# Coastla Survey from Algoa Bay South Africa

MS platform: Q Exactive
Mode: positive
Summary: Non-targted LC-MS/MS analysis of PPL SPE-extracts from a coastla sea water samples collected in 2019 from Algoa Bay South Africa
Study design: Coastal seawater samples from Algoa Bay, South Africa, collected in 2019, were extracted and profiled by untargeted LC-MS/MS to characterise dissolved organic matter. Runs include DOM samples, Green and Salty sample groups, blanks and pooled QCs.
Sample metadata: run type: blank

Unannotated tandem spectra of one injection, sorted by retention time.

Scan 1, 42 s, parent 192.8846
90.9772: 84
107.9602: 209
124.8975: 999
128.0194: 75
129.0204: 213
151.9498: 57

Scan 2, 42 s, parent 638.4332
124.8975: 999
126.8955: 568
226.8057: 49
228.8031: 71
328.7130: 35
330.7114: 111
332.7098: 35

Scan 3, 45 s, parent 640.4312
124.8975: 999
126.8954: 992
226.8053: 37
228.8035: 110
230.8011: 32
330.7113: 91
332.7096: 112

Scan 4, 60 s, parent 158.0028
78.9977: 188
84.9602: 31
97.0081: 546
98.0604: 36
98.0968: 41
106.9923: 838
111.9687: 57
112.0759: 35
125.0027: 999

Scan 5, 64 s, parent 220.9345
90.9772: 999
105.0703: 39
119.0854: 51
120.8785: 107
133.1012: 64
137.0601: 33
147.1170: 37
161.0596: 32
161.0960: 121
165.0551: 41
174.9923: 97
175.0753: 43
175.1117: 108
179.1057: 49
179.9156: 40
184.9801: 55
193.0020: 82
197.9262: 51
203.0709: 35
203.1057: 65

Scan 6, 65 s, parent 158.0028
78.9977: 177
97.0080: 535
98.0968: 52
106.9923: 832
111.9684: 56
112.0761: 35
125.0027: 999

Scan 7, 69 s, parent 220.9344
90.9772: 999
105.0702: 36
119.0857: 42
120.8787: 66
133.1012: 46
137.0598: 31
161.0960: 104
165.0545: 36
175.1117: 95
179.1066: 34
203.0704: 35
203.1050: 60

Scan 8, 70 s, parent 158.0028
78.9977: 169
97.0080: 518
98.0605: 34
98.0968: 36
100.1124: 41
106.9923: 830
111.9685: 74
112.0759: 41
125.0027: 999

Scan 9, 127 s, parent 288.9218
90.9772: 999
220.9344: 378
237.9091: 31
242.9070: 36
271.1336: 34

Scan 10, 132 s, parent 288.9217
90.9771: 999
220.9344: 395

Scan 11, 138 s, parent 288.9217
90.9772: 999
220.9346: 389

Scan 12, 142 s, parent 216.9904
80.9485: 999
90.9772: 244
143.0854: 32
157.1008: 34
171.1170: 59
198.9494: 34
199.1112: 36
216.9903: 244

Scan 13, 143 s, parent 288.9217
90.9772: 999
220.9345: 404
242.9063: 31

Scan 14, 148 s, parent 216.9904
80.9484: 999
90.9772: 278
143.0856: 36
152.8974: 32
157.1011: 34
171.1172: 46
189.1279: 32
199.1122: 31
216.9906: 226

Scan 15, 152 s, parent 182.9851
90.9482: 75
113.9640: 999
123.0807: 41
131.9744: 293
137.0963: 38
141.9586: 175
159.9692: 162
165.0907: 32

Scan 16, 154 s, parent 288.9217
90.9772: 999
220.9345: 358

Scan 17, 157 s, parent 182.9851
90.9482: 75
113.9640: 999
123.0806: 50
131.9744: 318
137.0961: 36
141.9587: 175
159.9692: 158

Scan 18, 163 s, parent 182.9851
90.9482: 80
95.0861: 34
113.9640: 999
123.0806: 42
131.9744: 298
141.9587: 158
159.9692: 148
165.0910: 39

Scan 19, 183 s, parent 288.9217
90.9772: 999
220.9345: 441
242.9073: 34

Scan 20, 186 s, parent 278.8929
80.9485: 999
90.9771: 67
111.0446: 38
149.0235: 37
204.0442: 58
210.9064: 36
219.0566: 196
233.1177: 37
233.1539: 31
261.1137: 35

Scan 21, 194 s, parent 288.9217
90.9771: 999
220.9345: 430
242.9070: 41

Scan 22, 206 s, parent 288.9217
90.9771: 999
220.9345: 394

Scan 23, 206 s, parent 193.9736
76.9888: 75
82.9337: 97
107.0497: 95
111.9686: 231
120.0803: 113
129.9795: 98
130.0169: 367
135.0441: 999
141.9699: 160
142.9785: 96
148.0753: 157
148.1117: 137
152.0701: 137
152.9475: 229
153.0257: 80
166.0863: 135
166.1227: 183
168.9705: 76
170.9577: 390
170.9730: 266
176.0701: 164
176.1063: 431

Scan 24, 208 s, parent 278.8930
80.9485: 999
90.9768: 64
149.0235: 52
204.0442: 55
219.0569: 180
233.1541: 32
261.1151: 37
261.1493: 38

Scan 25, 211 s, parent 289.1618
90.9772: 834
220.9344: 319
242.9066: 32
289.1623: 999

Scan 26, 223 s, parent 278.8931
80.9485: 999
90.9771: 78
124.0869: 36
149.0236: 30
156.0116: 38
204.0438: 70
210.9054: 46
219.0569: 202
261.1476: 32

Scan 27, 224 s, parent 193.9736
91.0382: 68
107.0494: 91
111.9684: 145
122.0598: 127
130.0164: 292
135.0442: 999
141.9701: 157
142.9779: 104
148.0749: 175
149.0595: 81
149.0957: 88
152.0706: 86
152.9476: 357
153.0530: 78
166.0851: 76
166.1225: 165
170.9573: 428
170.9726: 215
176.0700: 182
176.1073: 288

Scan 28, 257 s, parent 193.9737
87.8612: 69
91.0539: 67
111.9682: 196
130.0168: 318
134.0594: 104
135.0440: 999
139.0436: 69
141.9700: 101
142.9779: 86
148.0756: 128
148.1121: 107
152.0704: 112
152.9468: 293
166.0858: 82
166.1218: 123
170.9575: 325
170.9727: 177
176.0704: 241
176.1065: 380

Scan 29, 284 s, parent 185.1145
84.9602: 999
102.9706: 221
107.0858: 55
120.9810: 131
121.1014: 37
125.0963: 42
125.9864: 105
143.9968: 214
149.0961: 106
162.0074: 56
167.1065: 37
185.1148: 264

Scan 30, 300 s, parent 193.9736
94.0660: 65
102.0222: 68
105.0340: 349
107.0493: 90
111.9683: 180
112.0063: 91
130.0163: 351
135.0441: 999
141.9704: 74
142.9782: 77
148.0752: 124
148.1115: 77
149.0598: 103
152.0705: 202
152.9474: 301
152.9583: 65
166.1214: 137
170.9572: 310
170.9724: 168
176.0700: 84
176.1066: 257

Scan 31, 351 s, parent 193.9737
102.0218: 79
107.0493: 65
110.9719: 69
111.9685: 239
122.0596: 92
130.0170: 443
135.0442: 999
141.9703: 83
148.0754: 114
148.1115: 83
149.0600: 94
152.0706: 144
152.9472: 200
166.0863: 88
166.1226: 117
170.9574: 469
170.9727: 145
176.0707: 140
176.1070: 235

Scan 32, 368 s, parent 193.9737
102.0222: 51
107.0497: 85
111.9683: 156
130.0171: 405
135.0441: 999
142.9780: 77
148.0274: 100
148.0755: 162
149.0602: 97
152.9470: 233
152.9603: 60
166.1224: 98
170.9575: 333
170.9711: 102
176.0704: 148
176.1070: 271

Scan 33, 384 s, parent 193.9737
102.0222: 61
107.0495: 123
111.9683: 155
121.0090: 59
129.9798: 88
130.0167: 500
134.0597: 82
135.0443: 999
138.0906: 83
141.9704: 148
142.8817: 59
142.9778: 96
148.0753: 70
148.1107: 63
152.0705: 129
152.9470: 237
166.1222: 114
170.9574: 270
170.9727: 203
176.0528: 307
176.0695: 175
176.1063: 314

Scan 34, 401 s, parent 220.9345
90.9772: 999
119.0853: 32
133.1011: 31
161.0957: 75
175.1118: 65
177.0479: 44
203.1060: 46

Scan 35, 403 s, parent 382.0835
133.0651: 34
134.0728: 115
168.1024: 34
186.9576: 58
214.9889: 999
347.0468: 135
382.0837: 548

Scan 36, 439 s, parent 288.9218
90.9771: 999
180.1745: 64
220.9344: 384
226.1800: 471
242.9072: 41
271.1335: 32

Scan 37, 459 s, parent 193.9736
94.0646: 49
102.0219: 92
107.0490: 128
111.9682: 162
120.0807: 53
129.9787: 73
130.0170: 410
135.0441: 999
138.0548: 90
138.0910: 103
139.0681: 59
148.0267: 61
148.0752: 161
148.1109: 103
149.0590: 65
149.0947: 53
152.0696: 102
152.1059: 57
152.9468: 199
166.0859: 123
166.1218: 54
170.9567: 217
170.9705: 69
176.0699: 162
176.1063: 165
188.1470: 60

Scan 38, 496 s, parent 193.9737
78.9576: 53
102.0224: 80
111.9685: 182
112.0065: 91
130.0163: 432
135.0441: 999
138.0908: 58
141.9703: 70
142.9786: 83
148.0755: 146
149.0954: 64
152.1067: 67
152.9470: 109
166.0854: 93
166.1223: 123
170.9571: 204
170.9714: 101
176.0708: 114
176.1070: 240

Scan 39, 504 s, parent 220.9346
90.9771: 999
105.0702: 38
119.0859: 48
133.1013: 44
147.1170: 34
161.0600: 35
161.0960: 112
175.1112: 69
176.1074: 32
179.1068: 40
203.1066: 56

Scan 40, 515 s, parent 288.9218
90.9771: 999
220.9345: 359
242.9068: 35
256.9628: 307
270.9790: 130
